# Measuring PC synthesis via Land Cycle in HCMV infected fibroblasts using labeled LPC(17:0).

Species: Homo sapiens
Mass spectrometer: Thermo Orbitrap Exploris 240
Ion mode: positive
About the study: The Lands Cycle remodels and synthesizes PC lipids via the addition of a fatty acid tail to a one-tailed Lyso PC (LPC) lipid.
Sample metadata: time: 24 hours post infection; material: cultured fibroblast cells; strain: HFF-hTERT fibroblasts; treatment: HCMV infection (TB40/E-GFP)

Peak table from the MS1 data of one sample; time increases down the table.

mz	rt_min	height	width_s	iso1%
664.6606	9.56	2.5e5	4	47
646.6500	9.56	1.8e5	4	52
980.2781	9.57	3.2e5	4	92
686.6425	9.57	1.3e5	5	54
765.7813	9.57	7.7e4	6	66
840.6838	9.57	6.6e4	6	51
898.7260	9.60	4.1e5	16	56
766.6922	9.60	2.7e5	4	45
856.7154	9.60	1.7e5	19	-
694.6351	9.60	8.6e4	6	38
752.6763	9.60	6.7e4	6	-
682.5984	9.62	3.3e5	5	46
687.5532	9.62	7.1e4	4	44
703.5853	9.63	3.8e5	6	47
768.7079	9.64	2.0e5	6	60
509.4565	9.64	1.2e5	7	-
740.7127	9.66	1.0e5	4	45
699.5952	9.68	6.8e4	5	-
792.7079	9.73	1.1e5	5	47
710.7027	9.73	6.3e4	5	42
708.6141	9.74	1.6e5	4	40
678.6762	9.79	4.0e5	4	50
660.6655	9.79	3.1e5	4	49
700.6582	9.79	2.1e5	4	49
779.7967	9.79	1.7e5	4	52
636.6656	9.81	7.0e4	4	53
725.6402	9.85	7.3e4	6	-
703.5850	9.88	7.7e5	6	45
1055.2975	9.88	3.0e5	4	89
1054.2967	9.88	2.8e5	4	-
740.6765	9.88	2.6e5	6	57
509.4564	9.88	1.5e5	6	35
537.4877	9.88	1.0e5	5	45
967.8206	9.88	7.1e4	12	-
768.7075	9.89	4.1e5	10	53
635.5973	9.89	2.7e5	4	51
754.7283	9.89	2.4e5	5	53
670.6337	9.89	2.1e5	4	52
628.6029	9.89	7.9e4	7	36
675.5900	9.90	2.5e5	5	42
1390.9752	9.92	8.6e4	9	-
724.7178	9.93	1.2e5	5	54
680.6917	9.94	1.2e5	4	36
473.4693	9.95	1.2e5	4	45
696.6503	9.95	6.5e4	7	61
684.6138	9.96	4.4e5	8	46
451.4873	9.96	1.4e5	4	33
770.7138	9.96	7.3e4	9	-
764.6914	9.96	6.9e4	4	44
1391.9787	9.96	6.3e4	11	56
689.5683	9.97	7.1e4	6	61
722.6669	10.02	7.6e4	5	46
901.7454	10.03	1.2e5	11	30
1416.9906	10.03	9.7e4	11	97
858.7305	10.03	6.8e4	19	-
794.7231	10.06	2.1e5	6	54
900.7411	10.06	1.5e5	19	-
724.5277	10.06	7.6e4	6	45
710.6297	10.07	2.3e5	6	53
926.7568	10.09	8.3e4	18	69
679.6031	10.10	1.5e5	5	52
687.6763	10.13	8.5e4	5	69
1444.0082	10.13	7.8e4	11	-
766.7080	10.15	1.4e5	6	56
687.5688	10.15	6.5e4	8	-
738.7340	10.15	6.1e4	4	58
731.6162	10.17	1.9e5	6	51
383.3310	10.17	1.5e5	4	31
810.7547	10.18	6.5e5	5	54
796.7391	10.18	1.3e5	5	57
736.6453	10.18	1.2e5	6	41
1443.0052	10.18	1.0e5	11	-
604.6029	10.18	8.7e4	5	44
1128.3153	10.19	2.7e5	4	103
820.7395	10.19	9.3e4	6	55
632.5384	10.19	8.7e4	4	-
969.8352	10.23	7.3e4	11	72
630.6186	10.24	4.6e5	4	44
1419.0058	10.29	2.5e5	11	96
521.4395	10.29	7.0e4	18	-
1445.9443	10.29	6.9e4	9	94
1423.9614	10.30	1.4e5	13	94
731.6162	10.35	3.8e5	5	45
703.6211	10.35	1.3e5	5	40
663.6297	10.35	1.2e5	4	55
698.6659	10.35	1.2e5	6	54
768.7080	10.36	1.7e5	6	-
782.7596	10.36	1.3e5	6	58
752.7494	10.36	8.3e4	4	64
1449.9765	10.37	1.5e5	11	82
708.7231	10.37	9.2e4	4	51
1469.0215	10.38	6.7e4	14	87
1471.9584	10.38	6.2e4	8	86
796.7392	10.39	6.3e5	6	51
712.6453	10.39	5.3e5	5	45
1445.0215	10.39	2.5e5	9	97
717.6008	10.39	1.2e5	4	35
918.8117	10.39	6.4e4	11	46
724.6819	10.42	7.3e4	8	48
501.5008	10.46	1.1e5	4	43
479.5187	10.47	1.8e5	4	29
496.5452	10.47	7.7e4	4	-
1203.3348	10.48	3.0e5	4	90
1202.3343	10.48	2.3e5	4	-
1475.9896	10.49	7.5e4	14	86
738.6608	10.51	2.9e5	6	52
822.7546	10.51	2.4e5	5	51
1471.0366	10.51	1.2e5	11	84
743.6160	10.51	8.4e4	6	57
408.4564	10.52	1.0e5	4	-
812.6549	10.54	2.2e5	4	51
655.5662	10.54	8.3e4	5	-
896.7473	10.55	1.4e5	5	62
681.5816	10.61	7.9e4	6	52
1447.0364	10.63	2.5e5	14	90
1451.9917	10.63	1.6e5	13	78
764.6766	10.63	1.5e5	7	60
848.7702	10.64	1.1e5	9	73
660.5697	10.66	2.2e5	4	45
744.6634	10.66	1.3e5	4	59
665.5249	10.66	9.6e4	4	42
632.6340	10.67	1.6e5	4	35
1473.9741	10.67	6.9e4	14	103
1473.0517	10.74	1.4e5	11	101
752.6763	10.74	8.7e4	8	49
836.7705	10.74	8.5e4	8	-
1478.0068	10.75	8.5e4	11	105
1276.3530	10.79	1.6e5	5	124
754.6922	10.81	6.6e5	7	50
838.7858	10.81	4.2e5	5	62
759.6475	10.81	1.5e5	6	56
736.7541	10.81	6.3e4	4	-
824.7703	10.84	7.7e5	5	56
745.6317	10.84	1.9e5	5	55
796.7392	10.84	8.5e4	6	53
740.6764	10.85	7.9e5	5	50
771.6477	10.95	1.9e5	6	49
766.6921	10.96	6.2e5	6	60
850.7860	10.96	6.0e5	6	65
836.7705	10.96	1.4e5	6	48
976.8324	10.96	1.3e5	5	67
897.6945	10.96	6.4e4	4	54
892.7389	10.97	1.7e5	6	58
1475.0664	10.99	1.0e5	13	98
507.5497	10.99	6.4e4	4	42
1480.0221	11.02	7.3e4	13	-
876.8016	11.06	3.6e5	7	67
1351.3729	11.06	2.7e5	4	102
1350.3721	11.06	1.8e5	4	-
797.6631	11.06	1.6e5	8	47
862.7858	11.06	7.6e4	8	56
792.7076	11.07	4.4e5	8	52
838.7860	11.07	2.3e5	5	-
436.4878	11.07	1.5e5	4	24
550.3526	11.07	1.1e5	117	-
892.7959	11.07	7.8e4	5	49
785.6634	11.17	6.8e4	8	72
864.8013	11.18	2.2e5	7	61
964.8339	11.18	1.1e5	7	-
780.7078	11.19	2.4e5	8	57
902.8171	11.19	1.8e5	13	68
819.7265	11.19	1.2e5	11	-
818.7235	11.24	1.9e5	14	-
936.8022	11.24	8.0e4	5	65
978.8483	11.25	8.0e5	6	74
899.7097	11.25	3.4e5	6	63
787.6774	11.25	6.8e4	5	74
866.8171	11.26	2.3e5	6	55
823.6792	11.26	7.0e4	10	-
1051.9140	11.26	6.2e4	11	-
863.6912	11.29	3.7e5	4	64
901.6466	11.29	7.0e4	4	58
773.6630	11.30	6.8e5	4	47
885.6729	11.30	5.3e5	4	68
950.7949	11.30	4.7e5	4	79
838.7857	11.30	4.3e5	4	58
810.7547	11.30	2.7e5	5	58
922.7649	11.30	2.6e5	4	72
907.7281	11.30	1.9e5	4	64
824.7699	11.30	1.0e5	5	70
811.6785	11.30	8.3e4	9	41
936.7783	11.30	7.0e4	4	93
806.7233	11.31	1.8e5	11	57
569.3667	11.31	8.6e4	123	-
789.6372	11.32	6.4e4	3	-
1425.3914	11.33	2.1e5	4	104
1424.3901	11.33	1.4e5	4	-
720.6656	11.33	1.3e5	5	-
641.5271	11.34	8.0e4	4	-
617.5270	11.35	1.1e5	5	52
369.3517	11.37	1.5e5	6	-
696.6658	11.38	6.4e4	4	-
799.6786	11.39	5.8e5	6	47
865.8049	11.39	2.0e5	6	-
850.7854	11.39	1.0e5	6	49
836.7704	11.41	1.8e5	6	59
864.8015	11.42	3.3e5	6	-
952.8323	11.42	1.7e5	11	-
868.7389	11.42	1.7e5	5	59
815.6532	11.42	6.3e4	6	-
766.7430	11.43	6.7e4	4	-
687.6050	11.43	6.6e4	3	52
954.8478	11.45	4.7e5	11	62
875.7098	11.45	2.2e5	9	54
953.8353	11.45	1.1e5	12	-
832.7389	11.45	1.0e5	12	63
912.8016	11.45	6.3e4	4	73
870.7545	11.46	7.2e5	10	58
941.8349	11.47	7.9e4	8	-
488.3007	11.49	7.2e4	92	-
928.8326	11.50	1.1e5	17	58
825.6942	11.51	4.4e5	8	57
844.7387	11.51	1.4e5	16	61
862.7859	11.51	1.1e5	8	71
782.7233	11.52	6.3e5	5	52
866.8169	11.52	4.4e5	4	60
890.8168	11.52	2.2e5	8	64
917.6988	11.52	2.1e5	6	59
787.6786	11.52	1.4e5	6	70
966.8481	11.53	6.7e5	6	60
938.8168	11.53	3.5e5	6	63
923.7810	11.53	2.0e5	6	72
968.7702	11.53	7.0e4	6	77
414.2701	11.54	1.7e5	168	-
278.2454	11.54	1.0e5	139	-
709.5317	11.56	7.0e4	4	62
688.6028	11.58	8.6e5	4	48
693.5581	11.58	5.6e5	4	60
758.6809	11.58	1.8e5	4	56
730.6495	11.58	9.1e4	5	69
924.8372	11.58	8.5e4	5	47
1498.4103	11.61	1.1e5	6	139
851.7099	11.62	3.0e5	9	47
631.5428	11.62	6.3e4	5	56
930.8483	11.63	7.3e5	9	67
808.7390	11.63	6.3e5	8	59
892.8327	11.63	6.1e5	6	55
916.8319	11.63	1.8e5	11	54
813.6941	11.63	1.7e5	8	50
1004.8636	11.63	1.3e5	8	73
888.8011	11.63	1.0e5	9	-
920.7702	11.64	2.0e5	8	72
925.7254	11.64	6.5e4	9	70
643.5425	11.65	5.3e5	5	51
638.5872	11.66	1.5e5	5	52
708.6657	11.66	7.0e4	5	66
664.6026	11.67	4.6e5	6	48
722.6812	11.67	4.5e5	5	56
669.5581	11.67	3.8e5	5	51
734.6810	11.67	7.6e4	5	53
748.6968	11.68	4.5e5	6	48
970.7858	11.68	9.5e4	5	70
895.8504	11.70	7.2e4	6	-
839.7100	11.72	1.5e5	8	59
942.8476	11.73	5.8e5	11	62
834.7544	11.73	5.5e5	9	57
914.8171	11.73	2.9e5	7	63
852.8010	11.73	1.5e5	5	-
893.6988	11.73	1.3e5	8	70
817.6685	11.73	1.1e5	5	68
929.8358	11.73	7.3e4	10	-
869.6819	11.73	6.4e4	4	-
866.8171	11.74	7.0e5	4	59
838.7861	11.74	3.4e5	4	60
210.1206	11.74	6.2e4	14	-
551.5039	11.74	6.2e4	4	-
702.6183	11.75	6.6e4	4	-
1217.0982	11.76	4.1e5	3	34
1216.0950	11.76	3.3e5	4	-
959.8747	11.76	1.7e5	8	-
928.8325	11.76	1.4e5	8	-
853.8048	11.76	1.0e5	5	-
1398.2512	11.76	7.6e4	3	112
523.4717	11.76	6.4e4	8	-
1030.8803	11.76	6.3e4	7	-
698.6810	11.77	6.2e5	4	52
614.5870	11.77	2.3e5	4	50
946.7855	11.77	1.3e5	7	52
684.6654	11.77	1.1e5	6	52
1211.1404	11.77	9.3e4	4	100
635.5161	11.77	6.5e4	4	-
1316.1275	11.79	2.6e5	4	98
697.5917	11.79	1.4e5	4	53
787.5610	11.79	8.5e4	4	71
656.6340	11.79	7.8e4	3	52
355.0700	11.79	7.7e4	10	-
1311.1723	11.79	7.0e4	3	-
735.5476	11.80	4.6e5	5	66
1418.1656	11.80	6.9e4	4	-
756.6653	11.81	8.1e5	4	48
741.6293	11.81	5.4e5	4	47
770.6805	11.81	2.8e5	5	67
1416.1583	11.81	1.0e5	3	-
884.7701	11.81	9.9e4	9	74
864.8014	11.82	6.1e5	6	62
940.8323	11.82	5.4e5	5	61
954.8477	11.82	3.0e5	6	-
878.8156	11.82	2.5e5	4	66
926.7996	11.82	2.2e5	4	47
964.7387	11.82	1.1e5	11	62
791.5625	11.82	1.0e5	6	-
531.4615	11.82	9.9e4	10	-
441.2976	11.82	9.7e4	72	-
277.1798	11.82	8.5e4	13	-
865.7259	11.82	7.7e4	9	67
543.4294	11.82	6.7e4	7	-
946.8725	11.82	6.4e4	8	-
451.3611	11.82	6.2e4	21	-
919.7144	11.83	2.2e5	6	54
843.6832	11.83	1.9e5	6	65
1242.1123	11.83	9.7e4	3	77
972.8014	11.83	7.5e4	18	96
860.7699	11.84	3.2e5	9	57
1342.1433	11.84	8.5e4	3	-
212.2009	11.84	7.1e4	11	-
979.8517	11.84	6.7e4	10	-
1573.4298	11.85	1.6e5	4	121
895.6990	11.85	9.2e4	9	-
1027.9735	11.85	9.0e4	9	-
447.3468	11.85	7.0e4	32	-
926.8530	11.86	2.1e5	8	62
1450.2777	11.86	1.4e5	4	86
1572.4264	11.86	8.3e4	4	-
1035.8347	11.86	8.1e4	4	71
371.1010	11.86	6.6e4	4	-
1263.1717	11.87	4.7e5	4	106
1891.6986	11.87	1.3e5	3	57
713.5462	11.87	9.4e4	4	-
1347.2657	11.87	6.7e4	3	127
1268.1267	11.88	8.9e5	4	91
710.6809	11.88	4.8e5	5	63
682.6499	11.88	3.0e5	5	58
661.5321	11.88	2.5e5	6	47
696.6652	11.88	1.2e5	4	50
910.7858	11.88	8.2e4	11	-
760.6968	11.89	4.5e5	4	54
1313.1867	11.89	1.5e5	3	92
911.7892	11.89	7.8e4	5	-
732.6656	11.90	3.2e5	4	49
1318.1434	11.90	2.8e5	4	100
711.5476	11.90	1.5e5	4	59
746.6809	11.90	1.3e5	4	42
673.5916	11.91	9.2e4	3	-
891.7412	11.93	6.7e4	4	-
549.4876	11.93	6.2e4	11	-
1006.8792	11.94	7.6e5	4	75
890.8169	11.94	6.1e5	6	63
904.8317	11.94	2.8e5	6	60
927.7408	11.94	2.8e5	5	67
992.8634	11.94	2.2e5	4	45
964.8337	11.94	1.1e5	4	54
921.7149	11.94	6.8e4	14	87
894.8481	11.95	7.3e5	5	80
869.6993	11.95	1.9e5	7	74
886.7855	11.95	1.5e5	14	-
514.3949	11.95	7.4e4	18	-
786.7124	11.96	4.7e5	5	46
758.6811	11.96	3.0e5	5	61
815.7100	11.96	2.5e5	5	71
777.7312	11.96	2.4e5	6	26
743.6452	11.96	2.1e5	5	51
772.6964	11.96	1.3e5	5	54
692.6342	11.97	4.3e5	4	-
697.5893	11.97	3.5e5	6	62
737.5637	11.97	2.3e5	5	50
288.9219	11.97	1.2e5	172	-
497.3815	11.98	6.8e4	26	-
1370.1739	12.00	1.2e5	4	109
736.6968	12.01	5.9e5	5	62
708.6656	12.01	3.9e5	5	62
693.6345	12.01	2.1e5	6	44
762.7119	12.01	1.9e5	5	65
1315.2019	12.01	1.8e5	3	127
678.6184	12.01	1.2e5	4	59
683.5740	12.01	9.8e4	5	-
948.8011	12.02	4.4e5	7	73
1320.1582	12.02	3.5e5	3	100
687.5476	12.02	2.6e5	6	48
1032.8952	12.02	2.4e5	6	64
1282.1425	12.02	1.7e5	5	117
722.6813	12.02	1.3e5	5	67
1277.1881	12.02	7.3e4	4	108
1056.8957	12.02	6.5e4	5	67
953.7566	12.03	1.3e5	6	67
633.5581	12.04	6.1e5	4	47
916.8325	12.04	4.6e5	7	72
712.6970	12.04	2.1e5	4	52
628.6028	12.04	6.8e4	4	-
944.8637	12.05	8.8e5	8	76
841.7255	12.05	4.3e5	6	55
930.8476	12.05	2.7e5	11	-
594.1601	12.05	1.1e5	8	-
896.7189	12.05	9.3e4	8	-
649.5913	12.05	7.3e4	6	-
947.7296	12.05	6.3e4	9	79
355.0699	12.06	6.7e4	24	-
1008.8951	12.08	5.8e5	8	83
929.7564	12.08	3.2e5	6	61
922.8706	12.08	2.4e5	7	-
895.7154	12.08	1.9e5	7	-
